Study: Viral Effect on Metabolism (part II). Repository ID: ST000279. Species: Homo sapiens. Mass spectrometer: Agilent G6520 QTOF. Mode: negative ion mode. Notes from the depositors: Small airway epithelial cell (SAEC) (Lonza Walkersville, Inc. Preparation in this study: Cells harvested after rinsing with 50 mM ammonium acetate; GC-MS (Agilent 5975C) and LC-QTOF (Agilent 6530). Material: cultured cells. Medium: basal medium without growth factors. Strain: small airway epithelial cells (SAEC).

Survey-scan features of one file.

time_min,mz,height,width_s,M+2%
14.01,417.269,1.5e3,75,-
14.01,418.255,1.1e3,38,-
14.01,471.264,1.1e3,32,-
14.01,319.088,1.0e3,11,-
14.01,72.970,9.8e2,68,-
14.03,249.022,3.4e3,13,-
14.03,61.989,1.4e3,80,-
14.04,260.880,2.1e3,76,-
14.04,591.334,1.6e3,41,-
14.04,296.085,1.4e3,12,-
14.08,326.851,2.1e3,73,-
14.08,60.994,1.4e3,82,-
14.08,391.247,1.4e3,12,-
14.08,304.169,1.4e3,93,-
14.08,448.266,1.3e3,7,-
14.08,261.127,1.1e3,41,-
14.08,258.919,9.9e2,10,-
14.11,515.295,1.3e3,11,-
14.11,140.941,1.2e3,38,-
14.11,192.070,1.2e3,39,-
14.11,983.988,1.1e3,9,-
14.11,180.991,1.1e3,12,-
14.13,285.044,2.9e3,59,-
14.14,957.969,2.3e3,4,-
14.16,284.267,2.6e3,220,-
14.16,276.853,1.6e3,25,-
14.18,196.993,1.3e3,61,-
14.18,517.282,1.1e3,35,-
14.18,414.255,1.1e3,8,-
14.19,154.916,3.5e3,33,-
14.19,249.028,3.1e3,14,-
14.19,342.825,1.4e3,50,-
14.19,445.046,1.0e3,10,-
14.21,432.265,1.4e3,40,-
14.21,460.302,1.1e3,16,-
14.23,289.115,2.0e3,12,-
14.23,263.039,1.7e3,29,-
14.26,310.878,1.4e3,30,-
14.26,414.252,1.2e3,105,-
14.26,130.996,1.1e3,8,-
14.26,347.211,1.1e3,20,-
14.29,513.286,1.1e3,31,-
14.29,583.349,1.1e3,33,-
14.29,365.242,1.0e3,8,-
14.31,253.216,2.7e3,5,-
14.31,337.234,2.1e3,11,-
14.31,241.217,2.0e3,10,-
14.31,281.249,1.9e3,18,-
14.31,463.284,1.5e3,59,-
14.31,269.246,1.3e3,14,-
14.31,311.165,1.1e3,6,-
14.33,291.101,1.6e3,78,-
14.36,236.861,2.5e3,50,-
14.36,258.921,1.4e3,17,-
14.36,351.094,1.2e3,23,-
14.36,490.279,9.9e2,12,-
14.38,276.854,1.6e3,22,-
14.38,391.249,1.4e3,27,-
14.38,497.274,1.1e3,32,-
14.38,206.912,1.0e3,18,-
14.39,258.040,1.1e3,10,-
14.41,637.342,1.2e3,25,-
14.43,249.024,3.3e3,12,-
14.43,285.098,2.9e3,158,-
14.43,205.052,1.4e3,53,-
14.43,609.351,1.3e3,58,-
14.43,271.011,1.3e3,7,-
14.43,255.025,1.2e3,77,-
14.43,176.980,9.8e2,74,-
14.46,230.994,1.2e3,16,-
14.46,180.992,1.1e3,6,-
14.48,463.277,1.5e3,18,-
14.48,222.888,1.4e3,40,-
14.48,156.944,1.1e3,10,-
14.49,285.047,2.9e3,14,-
14.49,330.981,1.5e3,100,-
14.49,261.127,1.0e3,23,-
14.51,448.269,1.4e3,31,-
14.51,280.984,1.2e3,56,-
14.53,476.333,1.9e3,79,-
14.53,515.292,1.4e3,17,-
14.53,130.992,1.1e3,30,-
14.53,347.212,1.0e3,23,-
14.54,253.021,3.5e3,75,-
14.54,210.915,9.8e2,58,-
14.56,208.071,3.5e3,182,-
14.56,475.299,1.5e3,69,-
14.56,325.018,1.3e3,41,-
14.58,263.038,1.9e3,4,-
14.58,232.922,1.9e3,54,-
14.59,514.300,2.2e3,79,-
14.59,461.283,1.9e3,9,-
14.59,513.287,1.4e3,17,-
14.59,446.251,1.0e3,15,-
14.59,444.243,9.8e2,12,-
14.61,488.282,1.5e3,67,-
14.61,591.339,1.1e3,7,-
14.63,583.348,1.2e3,7,-
14.64,409.977,1.4e3,26,-
14.64,425.951,1.3e3,23,-
14.64,209.068,1.3e3,8,-
14.66,419.945,1.2e3,7,-
14.66,388.984,1.0e3,7,-
14.68,368.011,2.9e3,17,-
14.68,351.043,1.8e3,23,-
14.68,331.059,1.2e3,10,-
14.69,255.077,1.3e3,18,-
14.71,679.104,3.3e3,15,-
14.71,146.047,2.1e3,18,-
14.71,167.045,2.1e3,17,-
14.71,749.007,1.2e3,14,-
14.71,145.091,1.2e3,7,-
14.71,216.098,1.1e3,7,-
14.71,1062.075,1.1e3,10,-
14.71,183.015,1.1e3,22,-
14.71,294.069,1.0e3,17,-
14.71,405.968,9.9e2,23,-
14.73,153.066,2.4e3,16,-
14.73,372.021,2.4e3,24,-
14.73,733.032,2.1e3,17,-
14.73,184.109,2.1e3,14,-
14.73,1018.137,2.1e3,11,-
14.73,717.059,1.8e3,18,-
14.73,727.024,1.0e3,14,-
14.73,231.041,9.9e2,10,-
14.74,613.157,3.6e3,12,21
14.74,1002.161,2.9e3,12,40
14.74,143.103,2.4e3,14,-
14.74,181.060,2.3e3,17,-
14.74,964.205,2.3e3,10,37
14.74,179.045,2.0e3,15,-
14.74,310.072,1.9e3,8,-
14.74,127.051,1.9e3,14,-
14.74,996.151,1.9e3,11,48
14.74,1040.066,1.9e3,7,-
14.74,185.058,1.6e3,15,-
14.74,635.354,1.5e3,16,-
14.74,410.047,1.4e3,16,-
14.76,141.065,2.4e3,13,-
14.76,198.087,2.2e3,14,-
14.76,982.169,2.2e3,8,-
14.76,986.188,1.6e3,11,37
14.76,1024.141,1.3e3,14,-
14.76,304.053,1.2e3,9,-
14.78,197.055,2.8e3,14,-
14.78,155.082,2.8e3,16,-
14.78,242.078,2.4e3,15,-
14.78,199.073,1.6e3,15,-
14.78,352.038,1.1e3,25,-
14.78,171.080,1.0e3,9,-
14.78,1020.133,1.0e3,11,-
14.79,145.061,2.7e3,19,-
14.79,238.082,2.6e3,15,-
14.79,262.084,1.9e3,15,-
14.79,304.056,1.3e3,12,-
14.79,229.102,1.2e3,10,-
14.81,310.069,2.1e3,14,-
14.81,166.098,1.0e3,12,-
14.88,380.976,1.0e3,9,-
14.89,253.216,1.2e3,59,-
14.93,202.055,1.8e3,7,-
14.93,609.357,1.2e3,20,-
14.93,503.276,9.7e2,22,-
14.93,318.074,9.7e2,24,-
14.94,517.282,1.2e3,46,-
14.94,379.093,1.0e3,32,-
14.94,663.349,9.7e2,4,-
14.96,487.280,2.2e3,43,-
14.96,513.289,1.2e3,15,-
14.96,347.212,1.0e3,12,-
14.98,635.358,1.0e3,31,-
14.99,476.336,1.6e3,13,-
14.99,652.160,1.5e3,7,-
15.01,132.997,1.5e3,30,-
15.01,797.393,1.2e3,10,-
15.01,391.250,1.1e3,14,-
15.01,380.974,1.1e3,29,-
15.03,206.072,2.4e3,9,-
15.03,235.181,1.4e3,90,-
15.03,475.299,1.3e3,20,-
15.03,304.169,1.3e3,52,-
15.03,417.267,1.2e3,5,-
15.03,385.030,1.2e3,11,-
15.03,470.253,1.1e3,48,-
15.04,202.064,1.9e3,6,-
15.04,471.260,1.1e3,27,-
15.04,460.304,1.0e3,26,-
15.06,514.299,2.0e3,34,-
15.06,438.965,1.6e3,17,-
15.06,230.991,1.1e3,9,-
15.06,471.265,9.8e2,11,-
15.08,515.292,1.4e3,47,-
15.08,281.247,1.3e3,52,-
15.08,388.973,1.2e3,17,-
15.08,337.234,1.2e3,68,-
15.11,274.056,1.4e3,17,-
15.11,488.280,1.2e3,38,-
15.11,220.066,1.2e3,30,-
15.13,475.292,1.2e3,12,-
15.13,210.915,1.2e3,27,-
15.13,347.211,1.1e3,26,-
15.13,351.093,9.9e2,13,-
15.14,459.310,2.3e3,234,-
15.14,339.031,1.3e3,40,-
15.14,448.269,1.2e3,69,-
15.16,230.988,1.3e3,9,-
15.18,174.957,1.6e3,29,-
15.18,609.351,1.4e3,52,-
15.18,280.984,1.4e3,40,-
15.18,260.881,1.1e3,35,-
15.19,591.334,1.5e3,66,-
15.19,495.265,9.6e2,7,-
15.21,260.106,2.4e3,11,-
15.21,360.067,1.2e3,10,-
15.23,188.939,3.6e3,61,-
15.23,435.285,2.0e3,137,-
15.23,339.083,1.5e3,12,-
15.23,263.037,1.5e3,54,-
15.23,196.995,1.4e3,48,-
15.23,463.286,1.3e3,31,-
15.23,391.248,1.2e3,67,-
15.24,208.072,2.9e3,9,-
15.24,473.282,2.2e3,69,-
15.24,345.084,1.5e3,6,-
15.24,291.101,1.5e3,26,-
15.24,274.052,1.2e3,13,-
15.24,318.076,1.1e3,11,-
15.24,497.275,9.8e2,44,-
15.28,245.112,1.0e3,14,-
15.29,176.981,1.3e3,22,-
15.29,180.991,1.1e3,53,-
15.31,244.906,1.3e3,51,-
15.31,236.860,1.1e3,18,-
15.33,366.987,1.9e3,13,-
15.33,325.020,1.6e3,46,-
15.33,291.098,1.5e3,18,-
15.33,475.300,1.2e3,13,-
15.34,249.018,3.5e3,24,-
15.34,461.289,1.6e3,42,-
15.34,275.105,1.3e3,33,-
15.34,417.270,1.2e3,13,-
15.36,313.052,2.3e3,11,-
15.36,132.996,1.3e3,8,-
15.38,351.012,2.8e3,11,-
15.38,209.069,1.5e3,77,-
15.38,262.077,1.2e3,18,-
15.38,61.989,1.1e3,40,-
15.39,194.938,1.6e3,38,-
15.39,375.177,1.2e3,5,-
15.39,364.236,1.1e3,53,-
15.39,261.126,9.9e2,18,-
15.41,233.052,3.4e3,7,-
15.41,325.170,1.6e3,13,-
15.41,261.075,1.2e3,5,-
15.43,218.067,3.5e3,10,-
15.43,128.035,2.3e3,10,-
15.43,144.067,2.3e3,10,-
15.43,232.923,2.3e3,35,-
15.43,170.046,1.5e3,9,-
15.43,272.149,1.4e3,10,-
15.43,120.981,1.4e3,11,-
15.43,366.010,1.3e3,14,-
15.44,130.051,2.5e3,8,-
15.44,96.970,1.1e3,12,-
15.44,192.018,1.0e3,8,-
15.44,293.113,1.0e3,4,-
15.46,78.959,1.9e3,10,-
15.46,205.068,1.8e3,6,-
15.48,130.993,2.7e3,17,-
15.48,247.985,2.0e3,10,-
15.48,211.056,1.1e3,10,-
15.48,217.101,1.1e3,8,-
15.49,233.048,3.4e3,8,-
15.49,174.955,1.3e3,19,-
15.49,417.266,1.1e3,6,-
15.49,129.091,1.0e3,20,-
15.53,238.979,2.8e3,17,-
15.53,381.103,1.1e3,10,-
15.54,187.097,2.1e3,11,-
15.54,308.076,1.4e3,19,-
15.54,173.084,1.2e3,7,-
15.54,145.052,1.0e3,8,-
15.56,651.095,1.0e3,9,-
15.58,635.123,1.5e3,10,-
15.58,156.950,1.2e3,12,-
15.61,117.018,3.5e3,10,-
15.61,300.049,1.9e3,10,-
15.63,236.988,2.0e3,12,-
15.63,263.039,1.4e3,12,-
15.64,152.046,2.9e3,10,-
15.64,170.971,1.7e3,9,-
15.64,136.984,1.3e3,9,-
15.64,176.982,1.2e3,42,-
15.64,199.169,1.1e3,161,-
15.64,271.003,1.0e3,15,-
15.68,227.972,1.1e3,5,-
15.69,190.017,3.2e3,8,-
15.69,536.069,1.2e3,11,-
15.69,146.029,1.1e3,5,-
15.69,365.234,1.1e3,25,-
15.71,68.051,2.4e3,10,-
15.71,212.000,2.2e3,10,-
15.71,115.077,1.6e3,14,-
15.71,366.013,9.7e2,14,-
15.74,378.098,1.3e3,18,-
15.74,489.284,1.3e3,11,-
15.76,666.012,3.1e3,10,-
15.76,650.036,2.8e3,10,-
15.76,487.283,1.1e3,12,-
15.78,563.067,1.8e3,9,-
15.78,210.915,1.4e3,31,-
15.78,881.025,1.3e3,372,-
15.79,1040.038,3.4e3,328,-
15.79,302.533,2.5e3,11,-
15.79,1177.238,1.3e3,5,-
15.79,957.973,1.1e3,26,-
15.79,494.047,1.1e3,7,-
15.79,329.030,1.1e3,18,-
15.81,489.277,1.3e3,7,-
15.83,192.988,1.1e3,11,-
15.84,232.925,2.0e3,18,-
15.86,319.043,2.5e3,11,-
15.86,784.148,1.7e3,11,-
15.86,267.043,1.0e3,13,-
15.88,264.040,3.2e3,14,-
15.88,285.038,1.2e3,12,-
15.88,453.021,9.9e2,10,-
15.88,366.991,9.7e2,8,-
15.89,609.011,2.7e3,12,-
15.89,307.076,1.9e3,24,-
15.89,531.090,1.7e3,9,-
15.89,162.967,1.1e3,11,-
15.89,287.024,1.0e3,8,-
15.91,535.037,2.6e3,12,-
15.91,193.983,2.2e3,13,-
15.91,174.955,1.6e3,30,-
15.91,522.039,1.4e3,11,-
15.91,343.017,1.1e3,13,-
15.91,267.048,9.9e2,11,-
15.91,269.017,9.8e2,6,-
15.93,624.984,3.0e3,13,-
15.93,138.978,2.5e3,17,-
15.93,363.012,1.9e3,9,-
15.93,78.960,1.9e3,13,-
15.93,101.025,1.4e3,24,-
15.93,323.027,1.2e3,9,-
15.93,172.003,1.1e3,11,-
15.93,241.009,1.0e3,5,-
15.94,384.990,1.7e3,6,-
15.94,198.999,1.4e3,9,-
15.96,356.990,1.6e3,9,-
15.96,706.989,1.1e3,14,-
15.96,684.996,1.0e3,10,-
15.96,280.985,9.6e2,27,-
15.98,253.217,1.2e3,56,-
15.99,285.042,1.3e3,22,-
16.01,134.917,3.0e3,9,-
16.01,686.097,1.1e3,9,-
16.01,198.953,1.1e3,20,-
16.03,288.950,1.6e3,9,-
16.03,270.939,1.2e3,6,-
16.06,447.062,2.3e3,11,-
16.06,463.034,1.5e3,12,-
16.06,304.060,1.0e3,7,-
16.08,247.056,2.0e3,10,-
16.08,463.287,1.4e3,55,-
16.08,364.238,9.9e2,38,-
16.09,285.099,2.5e3,79,-
16.09,599.377,1.4e3,173,-
16.09,487.280,1.1e3,14,-
16.11,328.058,1.5e3,80,-
16.11,448.270,1.2e3,9,-
16.13,489.278,1.3e3,27,-
16.13,275.101,1.1e3,13,-
16.16,249.015,2.9e3,59,-
16.16,194.940,2.1e3,101,-
16.18,345.010,1.6e3,11,-
16.19,344.032,1.1e3,14,-
16.23,390.018,1.5e3,10,-
16.24,134.047,2.6e3,12,-
16.24,405.996,1.7e3,12,-
16.24,693.118,1.3e3,9,-
16.24,241.219,1.1e3,9,-
16.24,432.265,1.0e3,13,-
16.26,512.080,2.0e3,12,-
16.26,338.066,1.1e3,13,-
16.26,347.210,9.9e2,72,-
16.28,211.000,1.0e3,8,-
16.29,534.062,2.0e3,10,-
16.29,550.035,1.3e3,9,-
16.31,176.979,1.0e3,14,-
16.33,242.967,2.9e3,15,-
16.33,226.994,2.2e3,13,-
16.34,122.133,1.3e3,18,-
16.34,463.277,1.2e3,10,-
16.36,308.939,1.3e3,13,-
16.38,324.914,1.1e3,15,-
16.38,204.969,1.1e3,6,-
16.41,365.238,1.2e3,12,-
16.41,203.980,1.0e3,13,-
